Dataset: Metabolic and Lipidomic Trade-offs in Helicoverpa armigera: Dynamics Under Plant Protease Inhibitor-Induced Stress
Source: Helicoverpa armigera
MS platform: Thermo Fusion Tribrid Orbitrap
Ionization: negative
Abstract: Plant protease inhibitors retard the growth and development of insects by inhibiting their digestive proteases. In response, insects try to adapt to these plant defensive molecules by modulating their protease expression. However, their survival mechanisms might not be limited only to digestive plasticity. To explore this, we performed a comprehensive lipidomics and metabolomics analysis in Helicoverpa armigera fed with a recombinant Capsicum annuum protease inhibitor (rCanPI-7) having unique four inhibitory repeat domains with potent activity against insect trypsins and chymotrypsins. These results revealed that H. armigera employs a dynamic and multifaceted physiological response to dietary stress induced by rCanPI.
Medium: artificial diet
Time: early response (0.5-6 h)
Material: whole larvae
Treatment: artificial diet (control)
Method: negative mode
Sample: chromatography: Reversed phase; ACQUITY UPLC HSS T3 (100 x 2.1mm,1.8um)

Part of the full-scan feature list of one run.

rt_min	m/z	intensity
10.54	712.4462	9.0e3
10.57	711.4991	6.9e4
10.57	206.6415	5.8e4
10.57	827.5024	5.8e4
10.57	206.7670	4.6e4
10.57	760.5609	3.8e4
10.57	735.5266	1.1e4
10.60	1173.7637	1.8e4
10.60	739.4608	1.3e4
10.60	957.5232	1.1e4
10.63	772.5587	4.3e4
10.63	845.5539	2.4e4
10.63	799.5523	2.4e4
10.63	721.5017	1.8e4
10.63	647.5154	1.8e4
10.63	597.4762	1.6e4
10.63	894.4980	1.6e4
10.63	555.4916	1.4e4
10.63	826.4552	1.1e4
10.66	623.4913	5.4e4
10.66	843.5487	5.1e4
10.66	819.5348	4.8e4
10.66	826.6503	2.5e4
10.66	772.5135	2.1e4
10.66	790.5167	1.7e4
10.66	902.5793	1.4e4
10.66	743.4865	1.1e4
10.66	210.9476	1.1e4
10.66	932.5489	1.0e4
10.66	663.4844	9.4e3
10.66	215.3872	8.8e3
10.66	768.5206	8.7e3
10.69	813.5414	6.9e4
10.69	887.5668	5.8e4
10.69	861.5021	3.1e4
10.69	1175.7771	3.0e4
10.69	861.5123	2.6e4
10.69	940.5383	1.2e4
10.69	870.5381	1.2e4
10.69	894.5078	1.2e4
